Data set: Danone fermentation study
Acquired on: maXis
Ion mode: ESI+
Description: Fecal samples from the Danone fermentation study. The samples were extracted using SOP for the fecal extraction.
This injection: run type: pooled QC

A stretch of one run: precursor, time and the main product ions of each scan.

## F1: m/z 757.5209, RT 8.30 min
90.978 1.3%; 117.095 1.1%; 175.132 2.1%; 200.020 1.2%; 216.926 1.7%; 254.870 1.0%; 277.207 1.5%; 283.895 1.5%; 291.211 1.2%; 301.204 1.4%; 346.789 3.7%; 365.137 16.0%; 366.147 4.3%; 367.146 1.5%; 371.232 1.1%; 421.004 1.0%; 447.289 1.4%; 471.320 1.1%; 482.737 1.2%; 488.870 1.2%; 547.751 1.1%; 567.141 1.3%; 669.916 1.4%; 698.350 1.1%; 728.476 1.2%; 732.599 1.8%; 753.528 1.3%; 754.618 1.0%; 754.897 1.1%; 755.039 4.1%; 755.540 3.1%; 755.863 1.0%; 757.521 100.0%

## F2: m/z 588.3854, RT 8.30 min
87.046 3.9%; 99.078 5.8%; 132.987 3.6%; 158.956 4.4%; 162.048 3.4%; 184.885 7.2%; 186.890 3.9%; 207.063 3.6%; 217.924 4.1%; 224.882 5.2%; 235.162 9.0%; 242.853 4.7%; 249.136 5.9%; 264.178 3.6%; 294.944 3.9%; 312.827 3.7%; 319.038 3.3%; 320.869 4.7%; 352.903 3.0%; 369.231 3.0%; 388.852 3.0%; 413.289 5.7%; 430.167 4.7%; 457.144 3.7%; 469.262 4.8%; 514.625 3.9%; 527.222 4.7%; 544.351 3.0%; 553.864 5.1%; 554.383 3.2%; 565.384 4.1%; 565.896 4.1%; 567.852 3.7%; 585.914 5.1%; 586.411 6.5%; 588.389 100.0%

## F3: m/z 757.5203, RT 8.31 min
115.077 1.2%; 117.092 2.4%; 118.096 1.0%; 148.001 0.9%; 158.966 1.1%; 163.999 0.8%; 184.884 1.1%; 200.863 1.1%; 226.951 1.5%; 233.178 2.0%; 302.207 2.0%; 365.101 0.9%; 365.141 4.2%; 389.245 1.1%; 504.358 1.0%; 510.865 0.9%; 556.741 1.5%; 667.397 0.9%; 678.934 0.8%; 721.510 1.3%; 728.511 0.9%; 739.511 0.8%; 746.552 1.2%; 753.510 1.1%; 753.965 1.0%; 754.418 0.8%; 755.041 3.5%; 755.485 1.1%; 755.564 1.6%; 757.520 100.0%

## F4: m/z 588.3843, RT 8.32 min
81.032 3.9%; 90.979 4.2%; 116.080 3.7%; 135.005 4.0%; 146.107 4.8%; 160.980 5.9%; 182.959 4.5%; 184.886 4.0%; 189.053 4.0%; 204.187 3.6%; 204.885 3.9%; 219.137 4.0%; 226.956 6.7%; 234.171 5.3%; 243.848 3.6%; 295.101 4.0%; 337.101 3.6%; 359.206 3.6%; 386.202 5.5%; 388.852 4.0%; 417.251 6.1%; 450.906 4.7%; 451.069 3.7%; 452.385 4.5%; 456.840 3.7%; 496.335 4.0%; 507.338 4.8%; 519.290 4.0%; 529.346 4.8%; 545.376 3.6%; 553.349 5.3%; 553.405 6.2%; 565.889 3.9%; 586.402 7.8%; 586.448 4.8%; 588.385 100.0%

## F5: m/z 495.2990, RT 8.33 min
144.931 3.9%; 157.046 3.3%; 158.960 5.4%; 184.885 4.2%; 185.890 4.8%; 186.886 5.0%; 187.115 5.3%; 204.894 2.6%; 226.952 37.0%; 233.909 3.4%; 242.846 2.6%; 305.133 5.0%; 312.837 2.6%; 320.870 3.0%; 321.880 4.7%; 322.870 2.6%; 338.109 3.7%; 347.801 3.4%; 369.021 3.4%; 370.058 2.8%; 378.829 3.7%; 380.831 3.0%; 395.164 2.6%; 430.738 4.0%; 446.810 4.0%; 447.810 2.6%; 458.990 2.5%; 493.226 6.5%; 493.387 2.6%; 495.303 100.0%

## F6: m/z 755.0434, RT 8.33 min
117.094 42.6%; 128.952 15.6%; 175.132 34.0%; 196.173 15.2%; 215.145 13.9%; 226.951 32.8%; 244.164 20.5%; 253.868 13.9%; 273.184 20.9%; 291.228 19.7%; 337.114 16.0%; 365.135 22.1%; 389.251 15.6%; 429.276 11.9%; 482.954 12.3%; 592.526 13.1%; 721.469 11.9%; 727.902 13.1%; 737.498 17.2%; 738.511 13.5%; 741.987 13.1%; 744.578 17.6%; 746.522 13.1%; 750.116 20.9%; 751.498 12.3%; 752.490 13.5%; 753.529 11.9%; 755.043 100.0%

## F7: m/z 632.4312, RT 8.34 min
90.977 4.0%; 158.964 13.6%; 162.997 2.2%; 172.998 2.4%; 186.910 2.1%; 197.113 2.8%; 226.951 18.5%; 252.884 4.6%; 293.708 2.5%; 301.214 2.2%; 310.311 3.0%; 337.098 3.5%; 349.102 3.0%; 351.230 2.2%; 362.924 9.0%; 422.779 2.1%; 430.863 2.9%; 430.905 8.9%; 497.152 2.8%; 504.794 2.3%; 515.322 2.1%; 573.859 2.5%; 581.078 2.4%; 602.416 2.2%; 629.791 5.4%; 629.857 4.9%; 630.459 6.8%; 632.433 100.0%

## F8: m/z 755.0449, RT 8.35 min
115.073 33.3%; 157.124 28.2%; 159.140 26.5%; 175.132 64.1%; 186.126 31.6%; 186.906 29.9%; 215.144 31.6%; 226.951 38.4%; 244.168 59.8%; 292.181 28.2%; 302.212 33.3%; 314.201 46.1%; 337.104 41.0%; 365.132 76.1%; 366.148 34.2%; 447.293 35.9%; 563.369 36.7%; 621.434 51.3%; 687.291 26.5%; 719.490 26.5%; 727.974 28.2%; 733.224 24.8%; 743.082 29.0%; 746.515 30.8%; 755.049 100.0%

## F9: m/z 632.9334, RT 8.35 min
87.046 2.7%; 90.973 3.4%; 99.080 2.7%; 115.074 3.3%; 117.999 2.5%; 150.140 2.2%; 157.126 4.3%; 158.965 8.2%; 184.886 3.3%; 206.141 3.3%; 221.222 2.4%; 226.952 28.6%; 233.177 2.8%; 235.162 6.6%; 264.185 5.3%; 287.203 2.5%; 295.123 3.9%; 312.835 2.3%; 322.224 2.7%; 337.097 5.9%; 362.928 12.7%; 365.150 3.4%; 386.867 2.4%; 430.913 9.5%; 431.914 3.4%; 493.194 2.3%; 498.828 2.4%; 498.898 5.4%; 608.860 2.6%; 611.399 2.7%; 621.447 4.3%; 629.962 2.6%; 630.412 2.9%; 630.457 7.0%; 631.397 3.3%; 632.931 100.0%

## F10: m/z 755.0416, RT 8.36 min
102.952 21.9%; 117.093 86.6%; 157.132 23.5%; 158.963 23.5%; 175.129 16.0%; 186.123 44.9%; 190.985 24.6%; 200.960 21.4%; 226.955 19.3%; 233.175 28.3%; 244.166 18.2%; 273.189 21.4%; 328.919 17.1%; 362.934 21.9%; 365.121 18.2%; 365.144 20.8%; 503.336 16.6%; 661.449 19.8%; 668.797 18.7%; 684.862 17.7%; 725.886 16.0%; 751.511 21.4%; 755.046 100.0%

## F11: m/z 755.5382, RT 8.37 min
117.090 39.5%; 184.887 44.9%; 216.921 17.4%; 226.953 37.7%; 233.174 21.6%; 252.877 29.9%; 257.134 24.0%; 284.834 19.2%; 302.704 19.8%; 307.705 22.2%; 365.136 34.7%; 381.226 18.6%; 389.248 38.3%; 447.291 23.4%; 488.872 19.8%; 615.507 27.0%; 669.423 18.0%; 675.908 21.0%; 717.601 19.2%; 730.689 22.8%; 752.817 24.5%; 753.552 22.8%; 755.543 100.0%

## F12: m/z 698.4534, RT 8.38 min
81.031 2.6%; 87.044 5.8%; 90.976 3.7%; 117.090 1.4%; 128.952 1.4%; 135.008 1.4%; 184.892 3.5%; 203.131 1.8%; 226.951 7.9%; 227.956 2.0%; 229.139 3.2%; 258.164 1.6%; 325.178 1.4%; 337.110 1.8%; 360.330 1.6%; 362.924 1.9%; 365.141 1.6%; 403.765 1.4%; 405.348 1.6%; 430.926 1.7%; 457.018 1.4%; 498.896 1.6%; 566.923 1.4%; 646.609 1.4%; 654.403 1.5%; 675.434 1.8%; 675.933 1.6%; 676.458 1.4%; 689.538 1.4%; 695.970 9.7%; 696.139 1.5%; 696.473 10.2%; 696.609 1.4%; 698.451 100.0%

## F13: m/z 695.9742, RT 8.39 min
87.044 77.4%; 90.979 19.3%; 135.021 12.7%; 200.123 14.6%; 216.920 22.5%; 226.954 54.0%; 227.955 13.1%; 296.822 11.7%; 313.194 11.3%; 335.694 25.8%; 337.100 17.8%; 353.092 15.5%; 379.727 12.7%; 420.888 17.8%; 430.909 31.9%; 462.716 13.1%; 472.895 13.1%; 510.814 12.2%; 556.016 14.1%; 561.811 13.1%; 661.873 13.6%; 664.308 12.2%; 669.309 15.0%; 669.445 23.5%; 675.452 27.2%; 675.933 22.1%; 676.108 15.0%; 693.483 18.3%; 695.979 100.0%

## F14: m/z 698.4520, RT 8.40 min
81.034 1.1%; 87.045 3.8%; 182.128 1.1%; 200.123 1.7%; 226.951 5.1%; 229.144 2.0%; 259.189 0.9%; 287.177 0.9%; 292.181 0.9%; 316.207 1.5%; 337.104 1.0%; 338.118 1.5%; 399.237 1.0%; 430.916 1.9%; 651.189 1.1%; 675.457 2.1%; 675.941 2.0%; 691.223 1.0%; 695.901 2.2%; 695.975 12.5%; 696.473 8.4%; 698.453 100.0%

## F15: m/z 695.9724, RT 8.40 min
87.045 27.1%; 203.127 26.7%; 216.924 20.8%; 226.952 44.4%; 229.150 19.1%; 258.169 11.8%; 287.185 16.7%; 337.104 22.6%; 341.197 13.9%; 415.230 16.0%; 420.886 25.0%; 533.200 11.8%; 533.319 14.6%; 567.373 14.2%; 625.900 13.2%; 646.441 16.7%; 646.897 17.4%; 651.502 13.2%; 675.444 24.7%; 675.880 12.8%; 675.954 26.7%; 692.450 16.7%; 693.464 11.8%; 695.976 100.0%

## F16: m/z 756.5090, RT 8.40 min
90.976 11.9%; 101.103 10.4%; 117.090 13.5%; 216.919 9.3%; 226.954 18.3%; 227.026 6.7%; 232.916 8.1%; 235.162 8.1%; 272.814 6.9%; 298.007 7.4%; 313.202 8.6%; 337.114 7.6%; 346.256 8.3%; 443.259 14.0%; 487.345 7.8%; 488.880 10.2%; 556.857 11.9%; 563.397 6.9%; 676.321 7.8%; 696.788 7.4%; 706.978 8.8%; 736.695 7.6%; 739.017 6.7%; 747.540 6.7%; 747.628 6.7%; 754.038 13.3%; 754.456 12.4%; 754.531 15.4%; 756.509 100.0%

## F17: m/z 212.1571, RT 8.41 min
105.032 4.4%; 130.085 100.0%; 164.931 6.8%; 195.097 6.5%

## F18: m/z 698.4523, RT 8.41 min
81.031 0.9%; 87.044 9.0%; 88.048 1.4%; 117.095 0.8%; 145.082 0.8%; 158.961 0.8%; 198.083 0.9%; 200.122 2.8%; 203.133 1.2%; 216.922 0.8%; 226.952 4.0%; 229.148 1.2%; 255.165 1.2%; 287.169 0.9%; 337.099 1.5%; 362.923 0.9%; 430.913 1.2%; 486.822 1.1%; 562.190 0.8%; 566.886 1.2%; 572.409 0.9%; 646.416 0.9%; 652.464 0.8%; 661.235 0.8%; 675.445 2.5%; 675.951 2.7%; 676.960 1.0%; 695.973 13.2%; 696.399 0.9%; 696.475 8.0%; 698.452 100.0%

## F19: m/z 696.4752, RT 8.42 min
81.031 12.0%; 87.044 61.8%; 88.049 11.3%; 120.985 12.0%; 145.089 12.0%; 158.965 13.3%; 200.951 13.9%; 203.131 14.6%; 226.953 28.8%; 229.143 39.1%; 233.176 19.4%; 252.876 11.6%; 284.165 11.6%; 337.099 24.3%; 374.238 17.5%; 417.259 12.9%; 531.307 11.3%; 545.304 11.3%; 561.880 11.3%; 595.910 11.6%; 653.457 16.2%; 673.288 12.9%; 675.450 37.5%; 675.955 23.9%; 676.464 13.9%; 693.501 16.8%; 696.471 100.0%

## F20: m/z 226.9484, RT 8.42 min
83.087 5.0%; 90.977 100.0%; 91.974 4.0%; 130.088 3.7%; 143.960 2.7%; 144.102 3.2%; 158.963 30.0%; 179.974 3.9%

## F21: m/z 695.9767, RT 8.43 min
87.043 66.3%; 117.091 16.5%; 158.961 14.8%; 200.122 23.6%; 226.953 25.6%; 229.144 17.2%; 255.157 20.2%; 258.170 17.8%; 337.108 18.5%; 417.232 13.1%; 420.883 12.8%; 444.264 14.1%; 476.304 15.8%; 488.867 11.8%; 559.380 13.5%; 595.882 12.8%; 624.743 19.5%; 630.043 15.1%; 647.980 14.8%; 652.425 12.5%; 675.440 24.9%; 675.953 33.3%; 676.449 23.2%; 676.943 16.2%; 693.348 14.8%; 693.447 13.5%; 693.482 18.5%; 694.008 12.8%; 695.974 100.0%

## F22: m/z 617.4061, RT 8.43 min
81.024 3.2%; 107.965 4.1%; 140.971 3.2%; 162.908 3.2%; 185.885 3.8%; 202.984 3.1%; 206.143 9.1%; 226.959 4.6%; 254.972 2.7%; 255.162 3.9%; 270.979 5.2%; 286.843 2.8%; 337.109 8.2%; 343.835 2.6%; 352.894 2.6%; 360.066 2.9%; 395.766 5.1%; 463.809 3.2%; 470.312 2.8%; 480.898 2.8%; 528.079 3.1%; 546.052 2.5%; 549.034 4.4%; 571.729 2.6%; 575.038 3.1%; 594.403 9.1%; 594.901 4.2%; 595.404 5.9%; 596.372 2.6%; 614.932 16.0%; 615.586 10.0%; 617.410 100.0%

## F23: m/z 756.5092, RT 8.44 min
83.087 5.4%; 90.977 9.1%; 158.965 7.5%; 164.938 5.6%; 184.887 5.6%; 216.932 14.8%; 226.953 26.2%; 245.140 13.4%; 251.948 6.1%; 272.938 5.9%; 273.188 8.4%; 278.808 6.1%; 284.817 13.1%; 301.713 10.1%; 305.196 8.2%; 337.085 7.0%; 338.101 6.1%; 346.794 7.7%; 387.241 6.1%; 406.952 8.0%; 414.772 5.9%; 420.882 5.9%; 422.885 5.9%; 488.777 7.7%; 488.948 6.1%; 599.699 8.9%; 690.832 6.1%; 698.460 6.6%; 720.465 5.6%; 720.954 10.3%; 726.625 5.6%; 750.920 6.8%; 753.818 6.1%; 754.025 11.7%; 754.601 5.6%; 756.516 100.0%

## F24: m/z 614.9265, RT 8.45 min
127.116 15.4%; 157.116 20.4%; 184.893 14.2%; 206.122 17.9%; 206.139 14.8%; 225.915 15.4%; 226.952 36.4%; 233.161 14.2%; 286.834 18.5%; 337.106 42.6%; 346.784 25.3%; 351.717 18.5%; 354.907 24.7%; 355.215 21.0%; 365.131 25.3%; 369.815 21.6%; 420.894 22.2%; 429.291 26.5%; 430.949 15.4%; 439.281 16.1%; 476.685 17.3%; 562.597 24.7%; 566.119 14.8%; 573.367 14.8%; 574.948 14.8%; 582.368 17.9%; 594.295 16.1%; 594.892 43.8%; 595.426 20.4%; 611.384 51.9%; 611.442 17.9%; 611.888 100.0%; 612.232 14.8%; 612.408 18.5%; 612.469 17.9%; 614.935 83.9%

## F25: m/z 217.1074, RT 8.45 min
80.946 23.0%; 90.979 11.4%; 158.968 4.9%; 171.151 6.1%; 199.124 4.6%; 217.105 100.0%

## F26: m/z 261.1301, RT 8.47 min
80.948 3.3%; 90.977 5.2%; 90.997 6.7%; 91.123 5.6%; 178.122 6.7%; 261.130 100.0%

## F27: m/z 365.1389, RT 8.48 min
80.950 0.9%; 90.977 10.5%; 158.965 10.9%; 169.194 1.0%; 184.887 1.8%; 204.924 1.2%; 226.952 6.3%; 228.963 2.0%; 240.237 1.2%; 251.121 1.1%; 304.932 1.5%; 309.099 0.9%; 331.071 1.6%; 363.254 2.7%; 365.137 100.0%

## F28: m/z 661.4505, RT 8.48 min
90.977 4.2%; 121.067 3.1%; 128.939 3.2%; 138.908 2.7%; 179.110 3.1%; 184.890 8.2%; 200.112 3.8%; 242.851 2.6%; 248.158 3.8%; 252.874 6.9%; 263.174 2.8%; 301.208 2.7%; 311.299 2.8%; 320.865 5.8%; 345.159 2.6%; 366.114 3.0%; 378.348 2.8%; 388.850 3.3%; 454.846 4.0%; 460.911 4.0%; 515.316 3.0%; 521.082 2.6%; 559.040 2.9%; 571.354 2.9%; 574.396 3.7%; 603.099 3.8%; 617.923 3.2%; 631.436 4.1%; 633.424 3.4%; 633.959 3.4%; 640.432 3.6%; 655.428 3.4%; 659.367 2.8%; 659.462 4.0%; 659.523 4.1%; 661.459 100.0%

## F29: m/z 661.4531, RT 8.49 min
81.030 1.9%; 99.079 1.9%; 117.087 2.4%; 119.034 1.9%; 157.123 4.3%; 184.890 3.8%; 196.061 2.2%; 215.124 2.5%; 226.878 1.9%; 226.930 2.3%; 226.956 4.4%; 235.160 2.1%; 235.849 1.9%; 250.879 2.1%; 252.877 8.1%; 254.905 2.1%; 264.920 2.2%; 280.268 2.7%; 293.205 2.5%; 306.867 2.1%; 320.863 8.2%; 352.909 2.0%; 354.231 2.2%; 359.212 2.2%; 360.737 1.9%; 364.880 2.9%; 386.779 2.0%; 420.885 1.9%; 456.104 2.2%; 473.256 2.3%; 495.267 2.4%; 529.510 2.4%; 555.241 1.9%; 559.437 2.5%; 569.044 2.1%; 661.451 100.0%

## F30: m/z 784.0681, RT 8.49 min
90.980 46.4%; 166.848 20.9%; 175.134 26.5%; 184.886 20.4%; 186.121 16.8%; 215.145 17.3%; 246.009 17.9%; 254.898 16.3%; 271.146 17.9%; 273.179 29.1%; 313.195 19.9%; 331.231 15.3%; 346.795 20.9%; 371.244 24.5%; 389.247 23.5%; 394.878 18.9%; 431.294 19.4%; 477.345 15.8%; 518.825 17.3%; 649.401 15.3%; 737.482 20.4%; 740.993 15.3%; 763.499 19.9%; 769.680 16.8%; 778.721 16.8%; 780.516 15.8%; 784.058 100.0%
